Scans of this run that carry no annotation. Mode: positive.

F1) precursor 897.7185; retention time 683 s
283.270 (1);
861.092 (1);
876.282 (3);
876.621 (5);
876.954 (3);
877.289 (2);
877.629 (1);
879.354 (1);
882.853 (1);
883.105 (1);
893.615 (1);
893.859 (1);
894.123 (2);
894.293 (1);
894.366 (2);
894.628 (2);
894.861 (1);
894.955 (1);
895.128 (1);
895.289 (1);
895.631 (2);
895.961 (2);
897.719 (100)

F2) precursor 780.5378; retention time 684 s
438.301 (4);
554.388 (4);
743.508 (6);
743.758 (9);
744.016 (9);
744.269 (5);
765.529 (8);
765.779 (13);
766.031 (12);
766.279 (8);
766.530 (8);
769.031 (4);
769.277 (5);
776.540 (6);
776.786 (31);
777.035 (41);
777.219 (4);
777.288 (29);
777.537 (18);
777.635 (4);
777.782 (7);
778.047 (4);
778.209 (4);
778.541 (8);
778.775 (3);
778.886 (20);
780.540 (100)

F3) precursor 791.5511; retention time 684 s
438.297 (4);
496.341 (5);
754.523 (5);
754.773 (9);
755.024 (7);
755.278 (4);
758.530 (4);
764.875 (4);
765.214 (4);
775.327 (4);
775.525 (4);
776.533 (7);
776.784 (8);
777.035 (7);
777.284 (7);
780.041 (6);
780.291 (6);
780.537 (5);
787.542 (4);
787.791 (17);
788.039 (19);
788.215 (6);
788.289 (13);
788.546 (12);
788.793 (5);
788.888 (5);
789.220 (5);
789.293 (4);
789.544 (5);
791.547 (100)

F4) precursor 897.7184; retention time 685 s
876.286 (1);
876.617 (2);
876.951 (2);
877.288 (1);
893.860 (1);
894.120 (1);
894.362 (1);
894.615 (1);
895.289 (1);
895.630 (1);
895.961 (1);
897.718 (100)

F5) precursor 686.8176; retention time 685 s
667.470 (65);
667.805 (66);
668.138 (41);
668.472 (16);
668.807 (5);
673.966 (3);
674.218 (3);
684.264 (5);
684.464 (9);
684.665 (11);
684.728 (3);
684.868 (5);
684.973 (20);
685.066 (4);
685.227 (28);
686.818 (100)

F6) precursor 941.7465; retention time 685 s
283.271 (1);
938.144 (1);
938.300 (1);
938.663 (1);
939.329 (1);
939.659 (15);
939.992 (20);
940.141 (1);
941.745 (100)

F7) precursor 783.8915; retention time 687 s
718.648 (4);
764.205 (3);
764.537 (2);
765.528 (3);
765.775 (4);
766.029 (3);
766.286 (2);
766.518 (2);
769.026 (4);
769.282 (6);
769.533 (5);
769.781 (4);
770.032 (2);
780.035 (13);
780.287 (26);
780.539 (31);
780.789 (20);
781.039 (11);
781.291 (5);
781.537 (3);
783.890 (100)

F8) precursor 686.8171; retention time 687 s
438.297 (1);
467.322 (1);
667.470 (25);
667.804 (25);
668.141 (15);
668.474 (7);
668.807 (2);
672.852 (1);
673.057 (1);
673.965 (2);
674.213 (1);
674.471 (1);
684.266 (3);
684.467 (7);
684.665 (7);
684.865 (5);
684.978 (10);
685.063 (3);
685.225 (12);
686.817 (100)

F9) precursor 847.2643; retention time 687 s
798.236 (2);
798.564 (3);
798.897 (3);
813.058 (1);
813.316 (2);
813.821 (1);
822.257 (2);
822.582 (3);
827.574 (3);
827.820 (3);
827.920 (1);
828.065 (4);
828.320 (5);
828.562 (1);
835.065 (2);
835.324 (3);
835.578 (2);
835.825 (2);
843.261 (2);
843.590 (3);
843.917 (5);
844.255 (3);
844.583 (3);
844.912 (2);
845.328 (2);
845.589 (5);
847.266 (100)

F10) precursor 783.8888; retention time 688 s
718.649 (3);
764.211 (2);
764.543 (2);
764.875 (1);
765.528 (2);
765.774 (3);
766.027 (3);
766.277 (2);
769.030 (3);
769.279 (5);
769.530 (6);
769.784 (3);
780.036 (10);
780.287 (22);
780.538 (30);
780.789 (18);
780.876 (1);
781.039 (10);
781.291 (5);
781.542 (3);
782.221 (1);
783.891 (100)

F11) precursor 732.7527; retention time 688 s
409.274 (2);
467.321 (3);
612.427 (2);
686.822 (3);
687.154 (2);
699.737 (3);
699.987 (4);
717.492 (2);
719.484 (3);
719.691 (3);
719.886 (3);
720.085 (4);
721.498 (3);
721.754 (3);
729.010 (3);
729.095 (2);
729.255 (4);
729.505 (5);
729.756 (4);
729.849 (2);
730.184 (18);
730.517 (22);
730.744 (2);
730.848 (16);
731.190 (9);
732.756 (100)

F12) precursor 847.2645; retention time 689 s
798.233 (2);
798.563 (3);
798.897 (2);
799.237 (1);
813.056 (2);
813.309 (1);
813.559 (2);
822.244 (2);
822.584 (2);
822.916 (2);
827.564 (4);
827.813 (5);
828.066 (4);
828.317 (3);
828.572 (3);
828.822 (2);
835.073 (2);
835.327 (2);
835.577 (4);
835.822 (1);
843.263 (1);
843.581 (3);
843.912 (3);
844.069 (1);
844.257 (4);
844.589 (3);
844.917 (1);
845.256 (3);
845.587 (6);
847.266 (100)

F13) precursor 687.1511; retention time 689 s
438.299 (1);
666.657 (1);
667.468 (7);
667.804 (6);
668.138 (4);
668.471 (2);
679.469 (1);
684.266 (1);
684.466 (3);
684.662 (3);
684.721 (1);
684.864 (2);
684.977 (3);
685.063 (1);
685.223 (4);
685.471 (3);
687.151 (100)

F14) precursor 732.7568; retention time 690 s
496.343 (3);
525.366 (2);
686.816 (7);
687.151 (6);
687.482 (3);
699.482 (3);
699.740 (3);
716.887 (3);
719.685 (3);
719.882 (2);
720.084 (2);
720.289 (2);
721.495 (5);
721.752 (3);
729.010 (3);
729.097 (3);
729.251 (4);
729.502 (6);
729.752 (4);
729.841 (2);
730.008 (3);
730.185 (21);
730.516 (23);
730.851 (19);
730.997 (2);
731.099 (3);
731.186 (10);
732.756 (100)

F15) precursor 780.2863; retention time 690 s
409.275 (4);
438.297 (4);
467.318 (4);
496.343 (4);
743.511 (4);
743.759 (7);
744.008 (5);
744.255 (4);
765.525 (6);
765.777 (7);
766.028 (7);
766.521 (5);
766.719 (5);
769.032 (6);
769.275 (4);
776.531 (13);
776.787 (20);
777.033 (17);
777.289 (10);
777.542 (8);
777.784 (5);
778.546 (7);
780.287 (100)

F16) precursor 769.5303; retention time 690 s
226.956 (11);
706.650 (5);
732.508 (6);
732.751 (6);
733.003 (6);
733.263 (3);
733.503 (3);
754.516 (9);
754.766 (13);
755.021 (14);
755.268 (8);
755.521 (6);
755.777 (3);
757.513 (3);
757.705 (3);
757.908 (4);
758.020 (7);
758.278 (8);
758.520 (4);
765.528 (8);
765.776 (21);
765.897 (4);
766.028 (28);
766.198 (4);
766.283 (29);
766.524 (25);
766.724 (18);
766.917 (14);
767.018 (4);
767.119 (9);
767.311 (6);
767.516 (6);
767.876 (6);
769.531 (100)

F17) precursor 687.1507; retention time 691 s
409.276 (1);
438.296 (1);
467.318 (1);
667.468 (2);
667.802 (2);
668.138 (1);
668.468 (1);
679.476 (1);
684.259 (1);
684.465 (2);
684.663 (2);
684.866 (2);
684.972 (1);
685.063 (1);
685.225 (2);
685.474 (2);
687.150 (100)

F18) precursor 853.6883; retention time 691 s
832.253 (2);
832.589 (2);
832.920 (2);
833.262 (1);
835.061 (1);
835.326 (2);
835.577 (2);
835.822 (1);
836.075 (1);
838.571 (1);
838.825 (2);
839.078 (2);
839.324 (1);
839.578 (1);
849.584 (2);
849.831 (8);
850.082 (7);
850.249 (1);
850.330 (6);
850.582 (5);
850.830 (2);
850.919 (1);
851.073 (1);
851.329 (1);
851.587 (2);
851.922 (1);
853.688 (100)

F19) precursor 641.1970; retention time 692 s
129.991 (2);
158.970 (2);
467.322 (2);
637.427 (3);
637.634 (3);
637.792 (3);
637.939 (4);
638.041 (4);
638.202 (4);
638.422 (3);
639.384 (3);
639.422 (4);
639.524 (2);
641.197 (100)

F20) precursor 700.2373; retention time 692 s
117.095 (6);
158.968 (6);
226.956 (29);
380.252 (7);
389.257 (11);
409.275 (9);
438.300 (12);
447.299 (15);
467.320 (7);
496.343 (9);
505.339 (13);
525.358 (6);
554.381 (7);
621.429 (14);
679.471 (18);
680.474 (8);
684.260 (7);
684.464 (11);
684.659 (8);
684.865 (7);
688.470 (9);
696.729 (8);
696.987 (6);
700.234 (100)

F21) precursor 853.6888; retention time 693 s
832.250 (1);
832.588 (1);
832.924 (1);
835.322 (1);
835.574 (1);
838.575 (1);
838.825 (1);
839.076 (1);
839.326 (1);
849.578 (1);
849.827 (2);
850.083 (3);
850.332 (3);
850.584 (2);
850.829 (1);
851.592 (1);
853.689 (100)

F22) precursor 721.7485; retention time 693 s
226.955 (3);
409.276 (2);
438.296 (2);
467.318 (2);
496.339 (3);
686.815 (2);
687.149 (2);
687.480 (2);
688.728 (2);
706.743 (2);
710.882 (3);
711.284 (2);
718.237 (3);
718.498 (6);
718.742 (3);
719.176 (2);
719.243 (2);
719.493 (9);
719.593 (2);
719.685 (9);
719.736 (2);
719.883 (8);
720.088 (8);
720.171 (5);
721.747 (100)

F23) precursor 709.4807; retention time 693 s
686.816 (81);
687.151 (100);
687.485 (71);
687.818 (31);
688.153 (11);
688.978 (5);
689.228 (5);
706.497 (6);
706.740 (5);
706.988 (7);
707.236 (7);
707.498 (11);
707.591 (9)

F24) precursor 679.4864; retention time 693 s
117.094 (8);
186.129 (8);
337.111 (9);
351.232 (8);
365.146 (16);
380.253 (17);
389.259 (8);
409.278 (19);
409.781 (10);
438.297 (23);
438.798 (13);
447.304 (17);
467.319 (21);
467.820 (11);
496.341 (11);
496.842 (7);
505.341 (8);
525.362 (9);
583.403 (7);
621.431 (9);
663.206 (17);
663.460 (10);
663.713 (12);
676.064 (6);
676.257 (9);
676.467 (7);
676.796 (23);
676.966 (8);
677.135 (25);
677.215 (13);
677.345 (8);
677.469 (100);
677.625 (7);
677.720 (93);
677.797 (10);
677.971 (84)

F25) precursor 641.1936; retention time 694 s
226.954 (2);
446.298 (2);
637.638 (6);
637.839 (6);
637.944 (4);
638.037 (4);
638.105 (2);
638.229 (3);
638.432 (2);
639.428 (3);
641.197 (100)

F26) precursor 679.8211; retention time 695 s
175.134 (7);
313.205 (7);
337.112 (13);
351.232 (7);
365.142 (17);
371.248 (8);
380.256 (12);
389.258 (13);
390.264 (6);
409.274 (20);
438.297 (17);
438.799 (12);
439.296 (6);
447.301 (14);
448.308 (6);
467.319 (16);
467.816 (10);
496.337 (15);
496.848 (7);
505.342 (7);
525.362 (11);
554.378 (7);
621.431 (9);
663.213 (10);
663.462 (8);
663.716 (7);
676.803 (22);
676.957 (6);
677.131 (22);
677.219 (10);
677.356 (9);
677.469 (95);
677.720 (100);
677.802 (10);
677.971 (90);
678.222 (48)

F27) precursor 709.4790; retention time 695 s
686.816 (85);
687.150 (100);
687.484 (76);
687.819 (33);
688.154 (13);
688.977 (6);
706.495 (5);
706.742 (6);
706.987 (5);
707.238 (5);
707.496 (7);
707.586 (4)

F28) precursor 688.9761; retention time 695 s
686.815 (83);
687.150 (100)

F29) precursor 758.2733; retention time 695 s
226.958 (3);
686.821 (4);
687.147 (4);
687.478 (4);
688.638 (6);
721.495 (4);
721.747 (7);
721.995 (6);
722.242 (3);
740.498 (3);
743.511 (10);
743.761 (15);
744.009 (14);
744.260 (9);
744.514 (4);
748.707 (3);
748.908 (3);
749.103 (4);
749.312 (3);
754.518 (16);
754.770 (30);
754.848 (3);
754.909 (5);
755.019 (47);
755.097 (4);
755.269 (28);
755.520 (19);
755.766 (10);
755.867 (4);
756.018 (5);
756.514 (4);
756.761 (3);
758.273 (100)

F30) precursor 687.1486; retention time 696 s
684.264 (1);
684.464 (1);
684.664 (1);
684.864 (1);
685.225 (1);
685.470 (1);
687.149 (100)

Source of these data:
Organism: Homo sapiens
Instrument: impact
Sample: method: C18 RP-UHPLC, positive mode, Bruker Maxis Impact; material: Urine
Dataset: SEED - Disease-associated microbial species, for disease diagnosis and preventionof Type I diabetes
